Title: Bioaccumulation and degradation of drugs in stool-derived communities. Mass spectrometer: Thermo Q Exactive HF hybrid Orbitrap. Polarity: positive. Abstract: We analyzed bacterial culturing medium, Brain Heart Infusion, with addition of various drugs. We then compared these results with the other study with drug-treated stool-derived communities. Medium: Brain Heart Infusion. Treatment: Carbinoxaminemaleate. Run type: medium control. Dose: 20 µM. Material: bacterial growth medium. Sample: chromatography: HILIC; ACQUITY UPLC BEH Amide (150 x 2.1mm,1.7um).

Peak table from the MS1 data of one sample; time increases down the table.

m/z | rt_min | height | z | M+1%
99.0556 | 1.68 | 5.1e5 | - | -
253.1548 | 1.68 | 4.7e5 | - | -
377.1004 | 1.68 | 4.5e5 | - | -
355.1183 | 1.68 | 4.1e5 | - | -
484.0764 | 1.68 | 3.5e5 | - | -
273.0844 | 1.68 | 4.6e6 | 1 | 9
138.0429 | 1.68 | 2.9e6 | - | -
278.1136 | 1.68 | 2.8e6 | 1 | 18
113.0348 | 1.68 | 2.3e6 | - | -
128.0820 | 1.68 | 1.0e6 | - | -
217.1184 | 1.68 | 9.7e5 | - | -
215.1023 | 1.68 | 8.2e5 | - | -
88.0761 | 1.68 | 5.7e5 | - | -
216.1019 | 1.68 | 5.4e5 | - | -
189.1136 | 1.68 | 5.0e5 | - | -
119.0163 | 1.68 | 3.8e5 | - | -
168.0655 | 1.68 | 3.5e5 | - | -
111.0556 | 1.69 | 3.3e6 | 1 | 6
102.1029 | 1.69 | 2.9e6 | - | -
155.0816 | 1.69 | 2.8e6 | - | -
295.0664 | 1.69 | 1.4e6 | - | -
236.9706 | 1.69 | 1.3e6 | - | -
182.1037 | 1.69 | 1.0e6 | - | -
302.1137 | 1.69 | 8.4e5 | - | -
277.9971 | 1.69 | 8.3e5 | - | -
170.0925 | 1.69 | 8.2e5 | - | -
486.1769 | 1.69 | 8.1e5 | - | -
133.0609 | 1.69 | 5.7e5 | - | -
89.0601 | 1.69 | 5.6e5 | - | -
210.1351 | 1.69 | 5.5e5 | - | -
194.0813 | 1.69 | 4.3e5 | - | -
195.0989 | 1.69 | 4.1e5 | - | -
260.1857 | 1.69 | 4.0e5 | - | -
118.1229 | 1.70 | 1.7e6 | - | -
259.0791 | 1.70 | 8.8e5 | - | -
225.1598 | 1.70 | 8.7e5 | - | -
297.1455 | 1.70 | 5.1e5 | - | -
451.1607 | 1.70 | 4.3e5 | - | -
145.0608 | 1.70 | 3.8e5 | - | -
192.1020 | 1.70 | 3.5e5 | - | -
101.0343 | 1.70 | 3.4e5 | - | -
146.0713 | 1.70 | 3.3e6 | 1 | 11
120.0558 | 1.70 | 2.7e6 | - | -
144.0808 | 1.70 | 2.5e6 | - | -
254.1234 | 1.70 | 2.4e6 | - | -
213.1234 | 1.70 | 1.4e6 | - | -
458.0622 | 1.70 | 1.1e6 | - | -
161.1074 | 1.70 | 7.3e5 | - | -
346.1873 | 1.70 | 6.7e5 | - | -
257.1498 | 1.70 | 6.1e5 | - | -
566.0926 | 1.70 | 5.3e5 | - | -
324.2283 | 1.70 | 5.3e5 | - | -
221.1286 | 1.70 | 5.1e5 | - | -
282.1545 | 1.70 | 4.9e5 | - | -
230.1288 | 1.70 | 4.4e5 | - | -
243.1164 | 1.70 | 4.3e5 | - | -
178.0729 | 1.70 | 3.8e5 | - | -
284.1395 | 1.71 | 2.2e6 | - | -
141.0006 | 1.71 | 8.5e5 | - | -
163.0867 | 1.71 | 6.5e5 | - | -
185.1285 | 1.71 | 5.8e5 | - | -
163.0602 | 1.71 | 5.7e5 | - | -
165.0790 | 1.71 | 3.7e5 | - | -
368.0289 | 1.72 | 2.6e6 | - | -
160.1081 | 1.72 | 2.0e6 | - | -
100.0760 | 1.72 | 1.9e6 | - | -
136.0757 | 1.72 | 1.2e6 | - | -
245.1284 | 1.72 | 8.5e5 | - | -
67.2761 | 1.72 | 6.8e5 | - | -
152.0707 | 1.72 | 5.8e5 | - | -
301.1546 | 1.72 | 4.6e5 | - | -
222.0850 | 1.72 | 4.0e5 | - | -
113.0712 | 1.72 | 3.8e5 | - | -
67.0264 | 1.72 | 4.0e6 | - | -
128.1071 | 1.72 | 3.4e6 | - | -
100.1124 | 1.72 | 2.3e6 | - | -
229.0973 | 1.72 | 1.2e6 | - | -
350.1559 | 1.72 | 9.8e5 | - | -
319.1617 | 1.72 | 7.9e5 | - | -
144.1132 | 1.72 | 7.1e5 | - | -
193.0643 | 1.72 | 5.9e5 | - | -
269.3381 | 1.72 | 5.2e5 | - | -
213.1346 | 1.72 | 4.6e5 | - | -
213.0870 | 1.73 | 1.2e6 | - | -
313.1619 | 1.73 | 1.2e6 | - | -
467.1999 | 1.73 | 1.1e6 | - | -
227.0611 | 1.73 | 9.7e5 | - | -
296.0328 | 1.73 | 8.8e5 | - | -
67.2772 | 1.73 | 4.5e5 | - | -
251.1756 | 1.73 | 4.3e5 | - | -
237.1234 | 1.73 | 4.2e5 | - | -
266.8783 | 1.74 | 4.4e5 | - | -
83.0608 | 1.74 | 4.4e6 | - | -
522.1029 | 1.74 | 2.2e6 | 1 | 32
363.0499 | 1.74 | 2.1e6 | - | -
113.7242 | 1.74 | 7.8e5 | - | -
92.0373 | 1.74 | 7.0e5 | - | -
635.1618 | 1.74 | 6.4e5 | - | -
589.1203 | 1.75 | 1.3e6 | - | -
201.0872 | 1.75 | 1.3e6 | - | -
309.2282 | 1.75 | 6.1e5 | - | -
481.1240 | 1.75 | 4.6e5 | - | -
110.5220 | 1.75 | 4.0e5 | - | -
230.1442 | 1.76 | 3.4e6 | - | -
116.1436 | 1.76 | 2.6e6 | - | -
113.7259 | 1.76 | 1.2e6 | - | -
440.1088 | 1.76 | 1.2e6 | - | -
103.1314 | 1.76 | 1.2e6 | - | -
261.1446 | 1.76 | 9.2e5 | - | -
195.1606 | 1.76 | 8.1e5 | - | -
186.1238 | 1.76 | 7.7e5 | - | -
100.0873 | 1.76 | 7.4e5 | - | -
89.1158 | 1.76 | 5.2e5 | - | -
435.0823 | 1.76 | 2.0e6 | - | -
216.0855 | 1.76 | 1.8e6 | - | -
136.0482 | 1.76 | 1.3e6 | - | -
124.0758 | 1.76 | 6.5e5 | - | -
89.0423 | 1.77 | 2.7e6 | - | -
98.5124 | 1.77 | 2.5e6 | - | -
327.0501 | 1.77 | 8.0e5 | - | -
130.1591 | 1.77 | 5.4e5 | - | -
255.0175 | 1.78 | 9.2e5 | - | -
127.0868 | 1.78 | 1.0e6 | - | -
195.1128 | 1.78 | 8.3e5 | - | -
97.9691 | 1.78 | 7.9e5 | - | -
89.5072 | 1.78 | 5.4e5 | - | -
197.1399 | 1.78 | 5.2e5 | - | -
106.0689 | 1.79 | 3.7e6 | - | -
102.0917 | 1.79 | 3.2e6 | - | -
103.8105 | 1.79 | 2.2e6 | - | -
312.1917 | 1.79 | 1.8e6 | - | -
292.1294 | 1.79 | 1.2e6 | - | -
103.8086 | 1.79 | 1.1e6 | - | -
164.1363 | 1.80 | 7.6e5 | - | -
175.1190 | 1.80 | 7.0e5 | - | -
170.1289 | 1.80 | 5.5e5 | - | -
148.1140 | 1.80 | 7.4e5 | - | -
186.9810 | 1.80 | 5.4e5 | - | -
158.0271 | 1.81 | 1.5e6 | - | -
207.2069 | 1.82 | 3.0e6 | - | -
81.0340 | 1.82 | 2.8e6 | - | -
60.0814 | 1.82 | 1.8e6 | - | -
164.0568 | 1.82 | 6.6e5 | - | -
188.1282 | 1.82 | 4.3e6 | - | -
154.1056 | 1.82 | 4.4e5 | - | -
104.4053 | 1.83 | 3.7e6 | - | -
112.0871 | 1.83 | 9.0e5 | - | -
247.1189 | 1.83 | 8.2e5 | - | -
168.0961 | 1.83 | 7.2e5 | - | -
287.8889 | 1.83 | 6.0e5 | - | -
251.1754 | 1.83 | 1.6e6 | - | -
328.9155 | 1.83 | 9.1e5 | - | -
202.1227 | 1.83 | 6.2e5 | - | -
190.1074 | 1.84 | 2.5e6 | - | -
156.1021 | 1.84 | 1.4e6 | - | -
125.0905 | 1.84 | 1.1e6 | - | -
187.0866 | 1.84 | 9.1e5 | - | -
147.1128 | 1.84 | 6.8e5 | - | -
273.1447 | 1.84 | 6.2e5 | - | -
146.9804 | 1.84 | 5.1e5 | - | -
97.0764 | 1.84 | 4.6e5 | - | -
85.0765 | 1.85 | 4.2e6 | - | -
214.1187 | 1.85 | 2.6e6 | - | -
285.1598 | 1.85 | 1.4e6 | - | -
208.1809 | 1.85 | 1.3e6 | - | -
175.1193 | 1.85 | 5.8e5 | - | -
311.1060 | 1.85 | 5.5e5 | - | -
272.1606 | 1.85 | 5.1e5 | - | -
186.0761 | 1.85 | 3.0e6 | - | -
180.1020 | 1.85 | 1.6e6 | - | -
128.0820 | 1.85 | 4.3e5 | - | -
235.1441 | 1.85 | 4.0e5 | - | -
212.0919 | 1.85 | 4.0e5 | - | -
200.9958 | 1.85 | 3.7e5 | - | -
156.0769 | 1.86 | 4.7e6 | 1 | 7
230.1024 | 1.86 | 4.4e6 | 1 | 12
747.3715 | 1.86 | 2.2e6 | 1 | 45
390.1760 | 1.86 | 9.2e5 | - | -
469.2661 | 1.86 | 6.9e5 | - | -
272.1281 | 1.86 | 6.8e5 | - | -
510.2923 | 1.86 | 4.9e5 | - | -
270.0950 | 1.86 | 4.6e5 | - | -
769.3528 | 1.86 | 4.3e5 | - | -
158.1540 | 1.86 | 3.9e5 | - | -
197.1286 | 1.87 | 3.7e6 | 1 | 13
158.0925 | 1.87 | 1.9e6 | - | -
624.2465 | 1.87 | 4.4e5 | - | -
151.0754 | 1.88 | 2.2e6 | - | -
168.1020 | 1.88 | 1.7e6 | - | -
182.0812 | 1.88 | 1.1e6 | - | -
313.2124 | 1.88 | 6.1e5 | - | -
270.1894 | 1.88 | 5.7e5 | - | -
267.1707 | 1.88 | 5.5e5 | - | -
181.0973 | 1.88 | 3.9e5 | - | -
249.1600 | 1.88 | 3.5e5 | - | -
329.1818 | 1.88 | 3.4e5 | - | -
86.0605 | 1.88 | 8.9e5 | - | -
126.0551 | 1.88 | 7.5e5 | - | -
220.1081 | 1.88 | 7.5e5 | - | -
398.2402 | 1.88 | 7.4e5 | - | -
